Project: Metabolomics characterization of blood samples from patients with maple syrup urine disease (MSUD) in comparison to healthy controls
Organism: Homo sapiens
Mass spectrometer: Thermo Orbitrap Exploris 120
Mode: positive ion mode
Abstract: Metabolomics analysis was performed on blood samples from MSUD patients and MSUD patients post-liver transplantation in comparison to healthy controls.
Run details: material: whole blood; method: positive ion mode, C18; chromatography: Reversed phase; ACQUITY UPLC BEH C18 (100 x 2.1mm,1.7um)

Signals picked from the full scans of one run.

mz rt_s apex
123.0814 52 8.6e5
113.0598 52 8.3e5
273.1607 52 7.9e5
136.0756 53 1.0e7
138.0427 53 7.4e6
311.0393 53 5.2e6
110.0351 53 2.4e6
119.0352 53 2.0e6
132.0960 53 1.4e6
251.1639 53 1.2e6
94.0403 53 8.1e5
102.0916 53 6.0e6
273.0836 53 5.9e6
295.0655 54 1.2e7
220.9978 54 2.1e6
205.0203 54 1.6e6
282.1190 54 1.4e6
196.9833 54 1.4e6
143.9966 54 1.4e6
181.0093 54 1.4e6
182.1035 54 1.3e6
123.0404 54 9.4e5
272.9689 54 9.0e5
268.1397 54 5.2e6
318.1189 54 3.4e6
81.5210 54 2.9e6
132.1068 54 1.8e6
167.0126 54 1.2e6
290.1338 54 9.9e5
246.1443 54 9.8e5
90.5262 55 6.5e6
99.5314 55 1.7e6
100.0415 55 8.7e5
160.0247 55 8.6e5
82.0655 55 1.1e7
118.0863 55 1.0e7
128.0192 55 7.6e6
125.9862 55 3.6e6
95.0494 55 3.0e6
70.0131 55 2.3e6
88.1124 55 1.1e6
83.0608 56 2.1e6
219.1334 56 1.1e6
119.0492 57 5.1e6
175.0223 57 8.3e5
226.0445 58 8.9e5
85.0845 58 7.4e6
84.0669 59 9.8e5
242.0184 59 7.9e5
113.0347 59 7.5e6
83.5363 59 1.2e6
241.1541 60 1.0e6
82.5375 61 7.2e6
94.0454 61 2.8e6
213.1229 61 2.3e6
280.0913 61 1.5e6
73.5323 61 1.4e6
83.0379 61 1.1e6
155.0425 61 9.1e5
113.0347 62 1.0e7
114.0735 62 7.5e6
198.0845 62 1.5e6
267.0581 62 6.9e6
245.0763 62 2.3e6
313.0509 62 1.7e6
329.0282 62 7.9e5
258.1095 62 7.2e6
322.0759 62 4.9e6
133.0991 62 3.8e6
230.1858 62 3.7e6
360.0320 62 3.6e6
214.0584 62 2.3e6
296.0652 62 1.6e6
453.1701 62 1.4e6
283.0320 62 1.3e6
269.1601 62 9.6e5
382.0136 62 8.6e5
270.1442 62 8.4e5
92.0578 62 8.2e5
362.1547 62 8.0e5
137.0595 63 2.4e6
107.0493 63 1.6e6
73.5323 63 1.2e6
118.0651 63 1.1e6
503.1492 63 9.4e5
84.0783 63 8.6e5
304.0653 63 1.0e6
250.0555 63 1.0e6
147.0438 64 8.9e6
95.0494 64 7.9e6
344.0578 64 5.5e6
119.0855 64 3.2e6
115.0754 64 9.4e5
109.0650 64 7.8e5
91.0546 64 1.2e7
119.0491 64 1.1e7
98.9844 64 9.6e6
204.0627 64 6.9e6
121.0648 64 6.3e6
220.0365 64 4.3e6
327.0789 65 8.4e5
87.1003 65 1.3e7
207.9852 65 1.0e6
82.0655 66 8.7e6
154.0471 66 2.7e6
123.0553 66 7.3e6
82.5375 67 5.4e6
132.1110 67 2.4e6
132.1147 67 2.2e6
132.0894 67 2.1e6
82.0656 67 1.1e7
114.0735 68 6.8e6
132.0771 68 3.8e6
136.0756 69 5.8e6
86.1000 69 1.2e6
132.0971 70 5.7e6
86.0820 70 1.5e6
87.1004 70 1.1e7
233.1126 70 2.1e6
176.0655 71 2.1e6
170.0575 71 1.2e6
218.0870 71 8.8e5
154.0836 72 5.9e6
192.0394 72 1.5e6
200.0764 72 9.9e5
82.5375 72 4.9e6
180.9037 72 9.3e5
114.0735 73 7.1e6
103.1120 74 5.0e6
303.1656 74 1.0e6
73.5323 74 8.6e5
82.0656 75 9.3e6
132.0972 75 1.8e6
112.8959 75 1.3e6
102.1280 76 2.8e6
203.1499 76 1.4e6
194.1173 77 1.7e6
104.1072 77 1.1e7
98.9845 78 9.7e6
125.1122 78 4.3e6
134.0447 78 2.4e6
118.0863 79 8.8e6
216.6171 80 1.6e6
110.0351 80 1.3e6
162.0581 80 1.1e7
152.0565 80 1.1e7
348.0695 80 1.0e7
218.1384 80 9.0e6
284.0983 80 4.6e6
559.1501 80 4.4e6
265.0847 80 4.1e6
138.0427 80 4.1e6
537.1678 80 3.8e6
203.1388 80 3.8e6
361.1709 80 3.6e6
364.0644 80 3.5e6
575.1238 80 3.3e6
268.1034 80 3.0e6
215.1388 80 2.9e6
327.1656 80 2.4e6
270.1442 80 2.3e6
316.1859 80 2.2e6
127.0502 80 2.1e6
261.1440 80 2.0e6
136.0617 80 1.8e6
334.1601 80 1.8e6
239.1021 80 1.7e6
375.1866 80 1.7e6
276.1551 80 1.5e6
119.0353 80 1.3e6
226.1545 80 1.3e6
173.0782 80 1.3e6
184.6181 80 1.3e6
333.1761 80 1.2e6
291.6216 80 1.2e6
223.6337 80 1.1e6
280.1287 80 1.1e6
262.1644 80 1.0e6
314.1702 80 1.0e6
366.1321 80 9.9e5
341.1813 80 9.9e5
214.6340 80 9.6e5
370.0512 80 9.5e5
342.1654 80 9.3e5
288.2023 80 9.1e5
201.1231 80 8.8e5
318.1652 80 8.7e5
303.1657 80 8.6e5
237.6369 80 8.6e5
209.1264 80 8.6e5
112.0507 80 8.4e5
286.1867 80 8.1e5
187.1075 80 8.0e5
383.1533 80 8.0e5
261.4491 80 7.9e5
386.0461 80 7.8e5
310.1753 81 6.9e6
88.0761 81 6.2e6
304.1498 81 1.3e6
384.1868 81 1.1e6
